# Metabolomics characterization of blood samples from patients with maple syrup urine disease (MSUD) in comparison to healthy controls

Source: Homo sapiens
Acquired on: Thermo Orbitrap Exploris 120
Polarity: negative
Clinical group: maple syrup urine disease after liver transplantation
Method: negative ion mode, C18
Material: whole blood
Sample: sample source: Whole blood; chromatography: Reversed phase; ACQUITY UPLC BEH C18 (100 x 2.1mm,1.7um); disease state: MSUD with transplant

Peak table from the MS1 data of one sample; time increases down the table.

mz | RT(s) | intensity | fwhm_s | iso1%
116.0717 | 183 | 6.6e4 | 45 | -
708.6148 | 184 | 6.4e4 | 10 | -
173.9548 | 184 | 5.7e4 | 14 | -
805.6224 | 184 | 4.2e4 | 6 | -
832.5481 | 184 | 1.5e5 | 10 | -
746.5612 | 184 | 8.9e4 | 15 | -
477.3586 | 184 | 5.0e4 | 6 | -
404.0260 | 184 | 4.8e4 | 2 | -
849.4876 | 184 | 4.5e4 | 4 | -
831.6582 | 184 | 4.2e4 | 8 | -
870.6230 | 184 | 7.2e5 | 13 | -
832.5112 | 184 | 3.4e5 | 7 | 55
397.3323 | 184 | 1.5e5 | 5 | 31
213.1496 | 184 | 6.5e4 | 43 | -
465.3248 | 184 | 5.1e4 | 2 | -
877.5999 | 184 | 5.0e4 | 4 | -
850.5237 | 184 | 9.9e4 | 5 | -
396.3484 | 184 | 6.2e4 | 6 | -
833.5515 | 185 | 9.2e4 | 12 | -
872.5633 | 185 | 8.6e4 | 6 | -
848.4851 | 185 | 7.5e4 | 6 | -
87.8405 | 185 | 7.4e4 | 8 | -
255.2418 | 185 | 6.5e4 | 8 | -
132.9002 | 185 | 5.2e4 | 4 | -
311.9816 | 185 | 5.2e4 | 2 | -
171.0663 | 185 | 4.9e4 | 3 | -
856.5705 | 185 | 4.6e4 | 6 | -
835.5348 | 185 | 3.3e5 | 8 | -
815.6285 | 185 | 2.1e5 | 12 | -
926.4698 | 185 | 7.8e4 | 8 | 87
283.2740 | 185 | 6.1e4 | 4 | -
125.9000 | 185 | 4.1e4 | 5 | -
857.6102 | 185 | 7.8e4 | 10 | -
425.3638 | 185 | 6.2e4 | 13 | -
187.1340 | 185 | 5.5e4 | 2 | -
327.1911 | 185 | 4.5e4 | 2 | -
856.6624 | 186 | 6.6e4 | 19 | -
309.1344 | 186 | 4.2e4 | 5 | -
765.5483 | 186 | 2.1e5 | 7 | -
303.2331 | 186 | 1.3e5 | 2 | -
756.5183 | 186 | 8.8e4 | 9 | -
220.9602 | 186 | 4.8e4 | 2 | -
90.7312 | 186 | 3.4e5 | 1 | -
885.6703 | 186 | 9.9e4 | 9 | 50
157.0870 | 186 | 7.4e4 | 39 | -
521.3849 | 186 | 5.8e4 | 4 | -
117.0557 | 186 | 5.0e4 | 21 | -
148.0503 | 186 | 4.6e4 | 4 | -
537.3608 | 187 | 5.2e4 | 8 | -
255.1967 | 187 | 4.2e4 | 4 | -
203.0347 | 187 | 3.7e5 | 25 | -
217.0031 | 187 | 4.3e4 | 4 | -
445.3537 | 187 | 4.1e4 | 2 | -
764.5447 | 187 | 4.9e5 | 7 | -
337.3114 | 187 | 4.2e5 | 4 | 24
720.6153 | 187 | 1.5e5 | 8 | 72
363.3269 | 187 | 1.4e5 | 4 | 30
535.3603 | 187 | 9.6e4 | 4 | -
341.1962 | 187 | 8.0e4 | 38 | -
723.5894 | 187 | 7.0e4 | 8 | -
529.4625 | 187 | 4.7e4 | 4 | -
824.5080 | 188 | 8.1e4 | 5 | -
255.2417 | 188 | 7.9e4 | 3 | -
156.9447 | 188 | 7.1e4 | 28 | -
529.2799 | 188 | 6.9e4 | 4 | -
311.9815 | 188 | 5.8e4 | 2 | -
123.0187 | 188 | 5.1e4 | 20 | -
893.6813 | 188 | 4.6e4 | 6 | -
461.3639 | 188 | 1.9e5 | 5 | -
770.5672 | 188 | 5.3e4 | 7 | -
855.5950 | 188 | 4.1e4 | 5 | -
824.5449 | 188 | 2.1e5 | 5 | 44
852.5393 | 188 | 7.9e4 | 5 | -
312.8230 | 188 | 5.9e4 | 49 | -
675.1868 | 188 | 4.6e4 | 2 | -
90.8427 | 188 | 4.2e5 | 2 | -
83.3943 | 188 | 3.6e5 | 12 | -
820.6413 | 188 | 1.6e5 | 36 | -
826.5248 | 188 | 1.5e5 | 4 | 41
619.4616 | 188 | 9.3e4 | 31 | -
795.5355 | 188 | 5.3e4 | 8 | -
797.5157 | 188 | 4.9e4 | 3 | -
577.4147 | 189 | 8.5e4 | 16 | -
780.5891 | 189 | 7.6e4 | 5 | -
730.5033 | 189 | 6.0e4 | 8 | -
187.0612 | 189 | 5.5e4 | 22 | -
503.3716 | 189 | 5.1e4 | 6 | -
171.1391 | 189 | 5.1e4 | 15 | -
862.5533 | 189 | 2.2e5 | 9 | -
780.5187 | 189 | 2.1e5 | 12 | -
83.5058 | 189 | 1.4e5 | 12 | -
793.5350 | 189 | 1.4e5 | 13 | -
536.3568 | 189 | 1.4e5 | 10 | -
758.5789 | 189 | 6.7e4 | 9 | -
185.0819 | 189 | 5.5e4 | 23 | -
241.1809 | 189 | 5.1e4 | 7 | -
853.5427 | 189 | 4.3e4 | 4 | -
830.4979 | 189 | 7.5e5 | 4 | 49
816.6272 | 189 | 2.2e5 | 11 | -
754.5029 | 189 | 1.6e5 | 11 | -
